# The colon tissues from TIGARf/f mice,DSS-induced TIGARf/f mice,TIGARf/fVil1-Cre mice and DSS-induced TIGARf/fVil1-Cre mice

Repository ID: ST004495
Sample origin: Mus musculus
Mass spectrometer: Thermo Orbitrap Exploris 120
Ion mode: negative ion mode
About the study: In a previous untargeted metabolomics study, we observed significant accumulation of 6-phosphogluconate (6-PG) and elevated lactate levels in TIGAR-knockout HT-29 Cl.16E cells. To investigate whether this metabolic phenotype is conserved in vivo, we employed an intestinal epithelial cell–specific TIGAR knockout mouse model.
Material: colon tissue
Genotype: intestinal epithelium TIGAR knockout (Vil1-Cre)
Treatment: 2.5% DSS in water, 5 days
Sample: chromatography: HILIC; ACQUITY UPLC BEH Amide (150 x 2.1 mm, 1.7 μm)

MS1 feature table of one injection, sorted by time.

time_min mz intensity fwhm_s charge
0.19 85.0043 1.3e6 12 -
0.31 119.0170 4.0e5 12 -
0.36 85.0043 1.2e6 4 -
0.38 120.0316 3.1e5 3 -
0.39 119.0170 4.3e5 6 -
0.42 116.9725 2.6e5 36 -
0.46 120.0316 3.2e5 4 -
0.50 119.0170 3.9e5 3 -
0.54 119.0170 3.8e5 1 -
0.57 119.0170 3.7e5 1 -
0.59 119.0170 3.9e5 2 1
0.63 119.0170 4.0e5 5 -
0.64 181.9963 3.5e5 1 2
0.64 152.0129 1.9e5 1 -
0.66 321.0280 3.7e5 1 1
0.67 348.0381 1.9e5 2 -
0.67 206.0109 2.2e5 2 -
0.67 371.0043 3.1e5 2 1
0.67 266.0220 2.8e5 2 -
0.67 150.0021 2.3e5 1 -
0.70 210.0057 6.1e5 1 1
0.70 305.0332 4.3e5 2 1
0.70 387.1557 2.0e5 2 -
0.70 225.9830 1.4e6 1 1
0.70 320.0439 5.2e5 2 -
0.70 194.0108 4.4e5 2 -
0.70 384.1816 2.2e5 1 -
0.71 142.0047 4.2e5 1 -
0.71 119.0170 3.9e5 7 1
0.71 145.9996 3.3e5 2 -
0.71 169.0156 3.9e5 2 -
0.71 169.9996 3.3e5 2 -
0.71 102.0098 2.1e5 4 -
0.72 157.9995 2.3e5 1 -
0.72 165.0203 2.0e5 3 -
0.72 118.0047 2.0e5 1 -
0.72 179.0237 5.0e5 2 -
0.72 209.0234 1.7e5 2 -
0.73 181.0155 1.8e5 2 -
0.73 90.0097 1.7e5 1 -
0.73 440.2665 1.7e5 2 -
0.73 191.0016 1.4e6 2 2
0.73 527.2105 4.1e5 2 1
0.73 120.0316 3.7e5 14 -
0.73 383.0099 3.1e5 2 1
0.73 340.0041 1.8e5 2 -
0.74 148.9993 5.1e5 2 -
0.74 489.2593 6.2e5 1 1
0.75 98.9491 2.7e5 2 -
0.75 393.1371 2.5e5 2 1
0.75 105.9894 2.1e5 1 -
0.76 79.9574 1.4e6 2 -
0.76 210.9945 6.2e5 3 1
0.76 239.0674 2.3e5 2 -
0.76 112.9993 2.1e5 2 -
0.78 348.0382 3.1e5 2 -
0.78 217.9765 1.7e5 2 -
0.78 202.9656 7.1e5 2 -
0.78 123.0088 6.5e5 1 -
0.78 351.0379 3.3e5 2 -
0.78 185.0104 2.3e5 3 -
0.79 489.2773 7.8e5 2 1
0.79 218.9969 2.7e5 1 -
0.80 93.0094 2.7e5 2 -
0.81 234.9836 3.9e5 2 -
0.81 183.0128 2.6e5 2 2
0.81 204.9812 2.1e5 3 -
0.82 200.9863 5.1e5 2 -
0.82 393.9871 2.5e5 2 -
0.82 282.1347 2.3e5 2 -
0.82 229.0540 2.0e5 2 -
0.82 211.0361 1.7e5 2 -
0.82 109.0295 4.2e5 2 -
0.82 119.0170 4.2e5 7 -
0.82 416.1535 2.1e5 1 -
0.82 275.0055 1.6e5 1 -
0.83 105.9202 3.4e5 1 -
0.83 351.0180 2.2e5 2 -
0.83 244.9971 1.7e5 2 -
0.84 230.9969 1.1e6 2 1
0.84 335.0596 7.1e5 2 1
0.84 199.0071 5.7e5 2 1
0.84 215.0020 2.8e5 2 -
0.84 151.0401 2.6e5 2 -
0.84 184.9843 2.0e5 2 -
0.84 462.2046 1.9e5 1 -
0.84 269.0454 2.3e5 2 -
0.84 534.2626 2.1e5 2 1
0.84 421.2261 1.2e6 1 1
0.84 377.9920 4.2e5 2 1
0.84 295.8387 2.3e5 2 -
0.84 230.0130 2.2e5 2 -
0.84 121.0658 1.7e5 1 -
0.85 197.0204 7.2e5 2 -
0.85 245.0125 4.3e5 1 -
0.85 355.1909 3.7e5 2 1
0.85 377.0696 2.8e5 2 -
0.85 286.0003 2.6e5 1 -
0.85 232.9873 1.8e5 2 -
0.85 321.2105 1.4e6 2 1
0.85 661.4392 6.6e5 2 1
0.85 438.1013 1.6e5 1 -
0.86 335.0233 3.0e5 1 -
0.86 79.9572 2.9e5 2 -
0.87 135.9710 1.1e6 2 -
0.87 375.1814 6.2e5 2 -
0.87 366.0284 5.7e5 2 -
0.87 378.1559 2.8e5 1 -
0.87 257.9690 8.1e5 2 -
0.87 79.9573 6.8e5 2 -
0.87 173.9907 3.6e5 2 -
0.87 279.1636 3.3e5 2 -
0.87 485.0682 2.1e5 2 -
0.88 637.2889 5.5e5 2 1
0.88 120.0316 3.8e5 9 -
0.88 571.2588 3.1e5 1 -
0.88 839.1216 2.9e5 2 1
0.88 719.2908 1.6e5 1 -
0.88 347.1504 1.1e6 1 1
0.88 558.2600 6.3e5 2 1
0.88 350.1251 6.2e5 1 -
0.88 391.1763 3.4e5 2 -
0.88 457.2511 2.1e5 1 -
0.88 479.3197 2.1e5 1 -
0.88 573.2080 2.0e5 1 -
0.88 429.1532 1.9e5 1 -
0.88 918.1898 1.6e5 1 -
0.89 641.0907 1.1e6 2 1
0.89 477.3041 5.2e5 2 1
0.89 629.3110 3.1e5 2 -
0.89 851.2029 2.8e5 2 -
0.89 683.1011 2.6e5 2 -
0.89 563.2810 2.1e5 1 -
0.89 854.1767 2.0e5 1 -
0.89 915.5986 8.7e5 2 1
0.89 224.0215 6.4e5 1 -
0.89 787.1910 4.9e5 1 -
0.89 153.0194 4.7e5 1 -
0.89 550.2817 3.8e5 2 -
0.89 790.1648 2.7e5 1 -
0.89 253.0506 2.5e5 1 -
0.89 368.2224 2.3e5 7 -
0.89 285.1344 2.1e5 2 -
0.89 937.5804 2.1e5 2 1
0.90 232.8592 6.2e5 1 -
0.90 158.9250 5.5e5 1 -
0.90 723.1783 4.8e5 2 -
0.90 726.1531 3.6e5 1 -
0.90 711.2866 3.6e5 1 1
0.90 239.8867 3.3e5 1 -
0.90 662.1405 3.2e5 2 -
0.90 677.4028 2.9e5 2 -
0.90 461.2732 2.3e5 1 -
0.90 180.8787 1.8e5 2 -
0.90 675.1608 1.6e5 1 -
0.90 659.1658 7.3e5 1 -
0.90 178.8804 4.1e5 2 -
0.90 646.3472 3.5e5 1 -
0.90 611.1485 2.8e5 1 -
0.90 346.1767 2.1e5 1 -
0.90 578.1382 1.9e5 1 -
0.91 595.1538 9.0e5 2 1
0.91 91.0221 7.2e5 2 -
0.91 510.9882 3.8e5 1 -
0.91 678.2964 3.7e5 1 -
0.91 512.9858 3.6e5 1 -
0.91 313.0786 3.5e5 2 -
0.91 486.9254 3.2e5 1 -
0.91 547.1361 2.9e5 1 -
0.91 484.9292 2.7e5 1 -
0.91 560.9631 2.7e5 1 -
0.91 297.0472 2.6e5 2 -
0.91 450.9671 2.5e5 1 -
0.91 598.1284 2.5e5 1 -
0.91 452.9643 2.3e5 1 -
0.91 554.3365 2.3e5 2 -
0.91 435.2030 2.2e5 1 -
0.91 563.9371 2.2e5 1 -
0.91 477.0270 2.1e5 1 -
0.91 488.9225 2.0e5 1 -
0.91 527.0015 2.0e5 1 -
0.91 580.9076 1.9e5 1 -
0.91 513.9636 1.9e5 1 -
0.91 548.9442 1.8e5 1 -
0.91 561.9400 1.7e5 1 -
0.91 527.3178 1.7e5 1 -
0.91 407.2952 8.5e5 1 1
0.91 531.1411 8.3e5 2 1
0.91 456.8970 6.5e5 1 -
0.91 436.9512 6.3e5 1 -
0.91 438.9485 6.2e5 1 -
0.91 470.9127 6.2e5 1 1
0.91 496.9725 5.8e5 1 -
0.91 498.9697 4.8e5 1 -
0.91 532.9306 4.7e5 1 -
0.91 463.0113 4.6e5 2 -
0.91 535.9059 4.6e5 1 -
0.91 580.3395 3.9e5 1 -
0.91 530.9339 3.9e5 1 -
0.91 465.0086 3.8e5 1 -
0.91 474.9067 3.8e5 1 -
0.91 440.9463 3.6e5 1 -
0.91 499.9472 3.6e5 1 -
0.91 501.9440 3.4e5 1 -
0.91 546.9467 3.3e5 1 -
0.91 544.9498 3.2e5 1 -
0.91 506.8707 3.1e5 1 -
0.91 402.9896 3.0e5 1 -
0.91 500.9671 3.0e5 1 -
0.91 547.9244 2.7e5 1 -
0.91 434.9539 2.7e5 1 -
0.91 549.9218 2.6e5 2 -
0.91 551.9182 2.4e5 1 -
0.91 494.9760 2.4e5 1 -
0.91 698.2870 2.3e5 1 -
0.91 515.9598 2.2e5 2 -
0.91 504.8734 2.1e5 1 -
0.91 583.8833 2.0e5 1 -
0.91 520.9112 2.0e5 1 -
0.91 190.8839 1.8e5 2 -
0.91 507.3148 1.7e5 2 -
0.91 465.9419 1.7e5 1 -
0.91 597.8986 1.7e5 2 -
0.91 585.8794 1.6e5 1 -
0.92 410.9169 7.6e5 1 -
0.92 422.9356 7.5e5 1 -
0.92 408.9200 7.3e5 1 -
0.92 458.8939 7.0e5 1 -
0.92 424.9329 6.8e5 1 -
0.92 475.3093 6.3e5 1 -
0.92 395.2436 6.2e5 3 -
0.92 444.8782 5.4e5 1 -
0.92 482.9571 5.1e5 1 -
0.92 442.8805 4.5e5 1 -
0.92 484.9540 4.3e5 1 -
0.92 233.1035 4.2e5 2 -
0.92 446.8753 4.2e5 1 -
0.92 460.8909 4.1e5 1 -
0.92 426.9298 4.0e5 1 -
0.92 468.9410 3.9e5 1 -
0.92 470.9373 3.9e5 1 -
0.92 412.9142 3.8e5 1 -
0.92 448.9959 3.7e5 1 -
0.92 521.8896 3.6e5 1 -
0.92 485.9316 3.4e5 1 -
0.92 533.9082 3.3e5 1 -
0.92 487.9284 3.1e5 1 -
0.92 518.9148 3.1e5 1 -
0.92 420.9382 3.0e5 1 -
0.92 523.8865 2.8e5 1 -
0.92 537.9025 2.7e5 1 -
0.92 719.3145 2.6e5 1 -
0.92 434.9802 2.5e5 1 -
0.92 569.8668 2.5e5 1 -
0.92 454.8998 2.5e5 1 -
0.92 503.9410 2.2e5 1 -
0.92 698.4169 2.1e5 1 -
0.92 508.8671 2.1e5 1 -
0.92 217.0174 2.1e5 1 -
0.92 456.9217 2.0e5 2 -
0.92 571.8632 1.6e5 1 -
0.92 446.9988 1.6e5 1 -
0.92 667.3315 1.3e6 1 1
0.92 241.0878 1.3e6 2 -
0.92 545.2968 1.1e6 1 1
0.92 239.0597 1.0e6 3 -
0.92 459.2778 8.2e5 1 -
0.92 407.2472 6.7e5 1 -
0.92 705.3169 6.0e5 1 1
0.92 159.0820 5.5e5 2 -
0.92 203.0019 4.9e5 1 -
0.92 519.8926 4.2e5 1 -
0.92 761.4126 3.9e5 1 -
0.92 396.9016 3.8e5 1 -
0.92 361.1865 3.6e5 1 -
0.92 467.1282 3.4e5 1 -
0.92 261.0981 3.0e5 1 -
0.92 360.9434 2.6e5 1 -
0.92 505.8771 2.5e5 1 -
0.92 507.8746 2.5e5 1 -
0.92 428.8649 2.2e5 1 -
0.92 224.0278 2.2e5 3 -
0.93 233.9714 1.4e6 1 -
0.93 159.0852 7.9e5 2 -
0.93 577.2332 7.5e5 1 1
0.93 431.2463 5.5e5 2 -
0.93 708.2911 5.2e5 2 1
0.93 179.1077 5.1e5 2 -
0.93 338.2250 2.7e5 2 -
0.93 118.9926 1.5e6 1 -
0.93 425.2576 1.4e6 2 -
0.93 163.1087 9.1e5 1 -
0.93 343.0252 7.0e5 1 -
0.93 84.8090 7.0e5 1 -
0.93 162.9824 6.5e5 2 -
0.93 623.2265 4.5e5 2 -
0.93 787.3764 4.3e5 1 -
0.93 607.2533 1.4e6 2 1
0.93 325.2176 1.1e6 2 -
0.93 483.2190 7.5e5 1 -
0.93 393.2488 7.4e5 1 -
0.93 119.9939 6.4e5 3 -
0.93 165.0408 5.6e5 4 -
0.93 80.9168 4.6e5 7 -
0.93 98.6121 4.4e5 1 -
0.93 560.1876 4.3e5 1 -
0.93 84.0091 4.2e5 2 -
0.93 546.2206 3.9e5 2 -
0.93 289.1809 3.8e5 1 -
0.93 697.3993 2.5e5 2 -
0.94 168.0316 7.8e5 1 -
0.94 110.8129 7.4e5 1 -
0.94 929.4582 6.4e5 1 -
0.94 465.2293 5.3e5 1 -
0.94 369.2058 3.1e5 2 -
0.94 819.4390 1.2e6 1 -
0.94 219.1754 5.1e5 2 -
0.94 821.4390 5.0e5 1 -
0.94 149.0097 3.1e5 2 -
0.95 411.1611 1.4e6 1 -
0.95 655.4212 1.2e6 2 -
0.95 457.1878 9.7e5 2 -
0.95 495.1721 5.9e5 1 -
0.95 413.1584 5.7e5 1 -
0.95 129.0558 2.9e5 2 -
0.95 519.2450 1.2e6 1 -
0.95 582.2413 1.2e6 1 1
0.95 726.3018 1.1e6 2 1
0.95 564.3439 8.9e5 1 -
0.95 313.0785 7.6e5 1 -
0.95 297.0473 6.1e5 1 -
0.95 353.2139 4.7e5 4 -
0.95 297.1859 3.7e5 1 -
0.95 121.0296 2.0e5 1 -
0.96 307.1222 1.2e6 1 -
0.96 283.1705 8.8e5 1 -
0.96 786.5074 8.1e5 2 1
0.96 762.5077 6.4e5 2 1
0.96 469.2836 6.4e5 1 -
0.96 373.0449 4.2e5 1 -
0.96 827.1825 4.1e5 1 -
0.96 162.9029 3.6e5 1 -
0.96 211.9466 2.8e5 2 -
0.96 232.9247 2.6e5 1 -
0.96 255.0207 1.4e6 3 -
0.96 203.0020 7.0e5 2 -
0.96 611.0962 6.2e5 1 -
0.96 277.1659 4.6e5 1 -
0.96 175.0639 4.5e5 1 -
0.96 167.1442 3.7e5 1 -
0.96 475.2616 3.1e5 1 -
0.96 349.2377 2.8e5 1 -
0.96 154.9474 2.5e5 2 -
0.96 101.0608 2.3e5 2 -
0.97 289.1660 1.1e6 1 -
0.97 424.1772 7.4e5 3 -
0.97 112.9856 6.7e5 47 -
0.97 388.1549 6.0e5 1 -
0.97 242.1761 4.9e5 2 -
0.97 315.1821 4.6e5 1 -
0.97 235.1704 4.5e5 1 -
0.97 459.2422 3.1e5 1 -
0.97 182.0096 3.0e5 4 -
0.97 336.9101 1.8e5 1 -
0.97 395.2439 7.6e5 1 -
0.97 580.3393 6.4e5 1 -
0.97 263.1653 5.5e5 1 -
0.97 415.2306 5.5e5 1 -
0.97 457.2264 4.8e5 2 -
0.97 470.3229 4.6e5 5 -
0.97 216.8804 4.4e5 4 -
0.97 509.3301 3.9e5 1 -
0.97 157.1234 3.2e5 7 -
0.97 144.8664 2.6e5 1 -
0.98 403.1790 1.2e6 2 1
0.98 557.4064 7.5e5 2 1
0.98 225.0252 4.1e5 2 -
0.98 305.1590 3.8e5 2 -
0.98 443.1360 3.3e5 2 -
0.98 538.2336 3.0e5 2 -
0.98 84.9906 2.4e5 3 -
0.98 285.1343 1.2e6 1 -
0.98 217.0719 1.2e6 2 -
0.98 75.2922 1.1e6 1 -
0.98 475.2370 7.4e5 1 -
0.98 417.2500 7.4e5 1 -
0.98 224.0279 7.0e5 1 -
0.98 700.4361 5.8e5 1 -
0.98 410.2211 4.8e5 1 -
0.98 234.1498 4.1e5 2 -
0.98 401.0900 3.9e5 3 -
0.98 423.1612 3.4e5 2 -
0.98 239.1655 3.2e5 1 -
0.98 467.3487 3.0e5 10 -
0.99 526.2811 1.1e6 2 -
0.99 410.1615 1.1e6 2 -
0.99 134.8947 6.7e5 3 -
0.99 418.1045 6.4e5 2 -
0.99 563.3044 6.2e5 2 -
0.99 383.1556 5.0e5 2 -
